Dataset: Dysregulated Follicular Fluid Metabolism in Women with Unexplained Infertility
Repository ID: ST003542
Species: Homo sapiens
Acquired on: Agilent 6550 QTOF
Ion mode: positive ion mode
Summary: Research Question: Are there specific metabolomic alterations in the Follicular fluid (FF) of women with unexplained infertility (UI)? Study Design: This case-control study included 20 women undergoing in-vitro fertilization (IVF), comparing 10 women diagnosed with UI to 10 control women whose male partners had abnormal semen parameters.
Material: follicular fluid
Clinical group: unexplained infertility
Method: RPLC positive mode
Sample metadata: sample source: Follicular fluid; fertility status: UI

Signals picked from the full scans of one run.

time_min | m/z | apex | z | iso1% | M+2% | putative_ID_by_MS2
9.95 | 335.2922 | 2.2e4 | 1 | 24 | - |
9.95 | 381.2742 | 1.6e4 | 1 | 30 | - |
9.95 | 113.1317 | 1.4e4 | - | - | - |
10.00 | 637.3028 | 2.1e6 | 1 | 32 | 6 |
10.00 | 659.2839 | 1.3e5 | 1 | 33 | 6 |
10.00 | 581.2391 | 8.6e4 | 1 | 27 | - |
10.00 | 654.3280 | 6.5e4 | 1 | 38 | 10 |
10.00 | 565.4000 | 1.4e4 | 1 | 37 | - |
10.06 | 682.3608 | 4.1e6 | 1 | 38 | 8 |
10.06 | 668.3443 | 1.3e5 | 1 | 36 | 8 |
10.06 | 974.6352 | 1.3e5 | 1 | 56 | 19 |
10.06 | 696.3727 | 6.3e4 | 1 | 40 | 10 |
10.06 | 530.4285 | 4.0e4 | - | - | - |
10.06 | 425.3754 | 3.7e4 | 1 | 35 | - |
10.06 | 621.3060 | 3.5e4 | 1 | 36 | - |
10.06 | 405.3696 | 3.4e4 | 1 | 25 | - |
10.10 | 340.3539 | 1.1e5 | 1 | 18 | - |
10.10 | 321.3131 | 6.4e4 | 1 | 22 | - |
10.10 | 360.3202 | 4.3e4 | - | - | - |
10.10 | 361.3099 | 4.0e4 | 1 | 23 | - |
10.10 | 563.4247 | 3.6e4 | - | - | - |
10.10 | 575.4843 | 3.1e4 | 1 | 37 | - |
10.10 | 666.3635 | 2.8e4 | 1 | 36 | - |
10.10 | 763.3923 | 2.0e4 | 1 | 41 | 39 |
10.10 | 303.3027 | 1.6e4 | - | - | - |
10.10 | 451.3734 | 1.4e4 | 1 | 33 | - |
10.16 | 338.3405 | 1.6e6 | 1 | 24 | - |
10.16 | 552.3990 | 9.7e4 | 1 | 29 | - | LPC 20:0, C28H58NO7P [M+H]+
10.16 | 586.5003 | 8.3e4 | 1 | 33 | - |
10.16 | 367.3339 | 4.1e4 | 1 | 30 | - |
10.16 | 675.6717 | 4.1e4 | 1 | 46 | - |
10.16 | 475.2941 | 3.6e4 | 1 | 31 | - |
10.16 | 407.3817 | 2.6e4 | 1 | 27 | - |
10.16 | 521.4170 | 2.4e4 | - | - | - |
10.16 | 473.3153 | 2.0e4 | 1 | 35 | - |
10.21 | 578.4151 | 1.4e5 | 1 | 32 | - | LPC 22:1, C30H60NO7P [M+H]+
10.21 | 383.3974 | 1.0e5 | 1 | 25 | - |
10.21 | 520.3442 | 9.4e4 | 1 | 30 | - | LPC 18:2, C26H50NO7P [M+H]+
10.21 | 468.4377 | 4.7e4 | 1 | 29 | - |
10.21 | 354.3705 | 4.3e4 | 1 | 26 | - |
10.21 | 482.4168 | 2.9e4 | 1 | 33 | - |
10.21 | 584.4842 | 2.3e4 | - | - | - |
10.21 | 421.3631 | 2.3e4 | 1 | 29 | - |
10.21 | 387.3234 | 2.2e4 | 1 | 29 | - |
10.21 | 381.3116 | 1.7e4 | - | - | - |
10.21 | 519.4000 | 1.7e4 | - | - | - |
10.21 | 353.3401 | 1.7e4 | 1 | 37 | - |
10.21 | 308.2928 | 1.7e4 | - | - | - |
10.21 | 395.3832 | 1.6e4 | - | - | - |
10.21 | 600.3986 | 1.5e4 | 1 | 35 | - |
10.21 | 652.5565 | 1.4e4 | 1 | 46 | - |
10.25 | 315.2309 | 6.1e5 | 1 | 20 | - |
10.25 | 464.3709 | 9.1e4 | 1 | 32 | - |
10.25 | 568.4547 | 8.8e4 | - | - | - |
10.25 | 421.3151 | 8.8e4 | 1 | 26 | 7 |
10.25 | 566.4727 | 4.3e4 | - | - | - |
10.25 | 542.4732 | 3.8e4 | 1 | 36 | 17 |
10.25 | 435.3790 | 3.4e4 | 1 | 45 | - |
10.25 | 540.4571 | 3.2e4 | 1 | 42 | - |
10.25 | 458.4531 | 2.6e4 | 1 | 33 | - |
10.25 | 470.4502 | 2.1e4 | 1 | 34 | - |
10.25 | 562.4222 | 1.9e4 | - | - | - |
10.25 | 433.3638 | 1.7e4 | 1 | 37 | - |
10.25 | 118.0858 | 1.7e4 | - | - | - |
10.25 | 460.2662 | 1.7e4 | 1 | 31 | - |
10.25 | 158.1527 | 1.6e4 | - | - | - |
10.25 | 503.4065 | 1.6e4 | 1 | 39 | - |
10.25 | 456.4372 | 1.5e4 | 1 | 33 | - |
10.25 | 441.2962 | 1.5e4 | - | - | - |
10.25 | 326.3745 | 1.4e4 | - | - | - |
10.31 | 376.2577 | 2.5e5 | 1 | 22 | 3 | C21H34N3O3+
10.31 | 568.4890 | 1.8e5 | 1 | 33 | - |
10.31 | 584.2591 | 1.0e5 | - | - | - |
10.31 | 383.3286 | 9.1e4 | 1 | 26 | - | C27H43O+
10.31 | 419.3132 | 7.0e4 | 1 | 28 | - | C26H43O4+
10.31 | 505.4219 | 4.6e4 | 1 | 36 | 12 |
10.31 | 331.2246 | 4.5e4 | 1 | 21 | - |
10.31 | 558.4603 | 3.4e4 | - | - | - |
10.31 | 337.3080 | 3.4e4 | - | - | - |
10.31 | 636.5153 | 3.0e4 | 1 | 43 | - |
10.31 | 317.2450 | 3.0e4 | 1 | 19 | - |
10.31 | 523.4332 | 3.0e4 | - | - | - |
10.31 | 470.4170 | 2.9e4 | 1 | 35 | - |
10.31 | 538.4239 | 2.4e4 | 1 | 46 | - |
10.31 | 656.5406 | 2.1e4 | 1 | 39 | 28 |
10.31 | 567.4690 | 2.0e4 | - | - | - |
10.31 | 432.2353 | 1.9e4 | 1 | 28 | - |
10.31 | 545.4139 | 1.9e4 | 1 | 45 | - |
10.31 | 583.2504 | 1.9e4 | - | - | - |
10.31 | 423.3786 | 1.4e4 | 1 | 42 | - |
10.31 | 435.3441 | 1.4e4 | - | - | - |
10.36 | 640.5481 | 4.3e5 | 1 | 37 | - |
10.36 | 638.5316 | 1.2e5 | 1 | 36 | - |
10.36 | 564.4387 | 8.2e4 | 1 | 40 | - |
10.36 | 617.4716 | 7.0e4 | - | - | - |
10.36 | 612.5159 | 6.9e4 | 1 | 37 | - |
10.36 | 409.3802 | 3.9e4 | 1 | 32 | - |
10.36 | 595.4947 | 3.2e4 | - | - | - |
10.36 | 592.4834 | 3.1e4 | - | - | - |
10.36 | 337.3434 | 3.1e4 | - | - | - |
